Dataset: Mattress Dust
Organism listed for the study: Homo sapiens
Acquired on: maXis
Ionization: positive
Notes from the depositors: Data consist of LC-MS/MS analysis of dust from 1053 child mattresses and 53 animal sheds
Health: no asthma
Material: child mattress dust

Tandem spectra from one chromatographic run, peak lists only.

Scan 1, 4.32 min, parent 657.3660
656.355, 1
657.367, 100

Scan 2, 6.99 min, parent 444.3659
99.045, 18
109.101, 8
263.235, 11
307.260, 100
308.265, 30
323.255, 8
325.270, 21
399.168, 34
400.171, 13
444.367, 33

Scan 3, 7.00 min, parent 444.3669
95.086, 12
99.044, 14
147.115, 10
245.226, 18
263.236, 15
307.262, 100
308.266, 25
325.272, 23
399.168, 23
444.365, 43

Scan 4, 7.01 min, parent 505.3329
503.357, 4
505.332, 100

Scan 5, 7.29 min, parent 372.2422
211.207, 1
226.216, 3
268.261, 10
269.264, 4
356.211, 12
357.216, 4
358.217, 2
372.242, 100

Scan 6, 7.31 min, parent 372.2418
226.213, 5
251.152, 4
254.243, 4
268.261, 28
269.264, 6
356.211, 22
357.217, 9
372.242, 100

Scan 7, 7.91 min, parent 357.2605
226.215, 49
255.233, 9
282.278, 10
296.293, 73
297.297, 32
355.343, 5
357.259, 100

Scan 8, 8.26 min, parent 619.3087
142.937, 1
499.360, 9
500.368, 2
617.378, 2
619.310, 100

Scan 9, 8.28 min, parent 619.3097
133.087, 1
280.262, 2
499.357, 8
500.357, 3
617.377, 2
619.309, 100

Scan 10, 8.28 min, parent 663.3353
280.263, 1
543.381, 5
563.400, 1
663.335, 100

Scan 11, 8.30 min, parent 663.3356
177.115, 1
543.384, 6
544.379, 2
563.409, 1
564.408, 1
583.379, 1
661.460, 1
663.336, 100

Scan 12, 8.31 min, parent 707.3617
587.411, 3
605.421, 3
606.427, 3
607.424, 4
707.362, 100

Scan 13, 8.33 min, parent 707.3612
587.410, 2
605.427, 3
606.425, 4
607.426, 3
608.423, 2
627.401, 2
707.363, 100

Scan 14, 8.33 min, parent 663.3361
177.110, 5
280.262, 4
543.384, 6
563.394, 4
661.464, 4
663.336, 100

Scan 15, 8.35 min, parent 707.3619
587.414, 4
607.426, 4
707.363, 100

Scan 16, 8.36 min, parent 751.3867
133.085, 4
177.107, 3
257.244, 3
631.430, 4
649.456, 3
650.453, 7
651.461, 4
751.387, 100

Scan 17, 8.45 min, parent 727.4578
649.443, 3
727.458, 100

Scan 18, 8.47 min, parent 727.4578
649.454, 3
727.457, 100

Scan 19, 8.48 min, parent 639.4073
561.394, 1
639.408, 100

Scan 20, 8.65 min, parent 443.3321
283.264, 9
441.311, 5
443.332, 100

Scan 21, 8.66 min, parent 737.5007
737.501, 100

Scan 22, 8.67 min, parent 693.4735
691.942, 1
693.474, 100

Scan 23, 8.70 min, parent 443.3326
283.260, 17
284.264, 5
323.292, 5
441.312, 6
441.408, 6
443.333, 100

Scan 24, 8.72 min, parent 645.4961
133.085, 100
169.197, 28
177.111, 90
213.217, 21
221.137, 36
257.248, 25
429.796, 19
627.465, 27
642.455, 22

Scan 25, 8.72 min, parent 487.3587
485.338, 5
487.359, 100

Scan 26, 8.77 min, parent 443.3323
323.294, 20
324.296, 6
325.301, 5
443.332, 100

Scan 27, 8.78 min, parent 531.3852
529.362, 3
531.385, 100

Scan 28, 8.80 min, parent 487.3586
445.277, 3
487.359, 100

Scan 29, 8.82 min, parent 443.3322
309.277, 22
310.280, 11
323.292, 12
324.295, 4
443.333, 100

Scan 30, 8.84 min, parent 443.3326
309.278, 100
310.281, 20
311.283, 4
323.293, 5
385.292, 2
443.333, 93
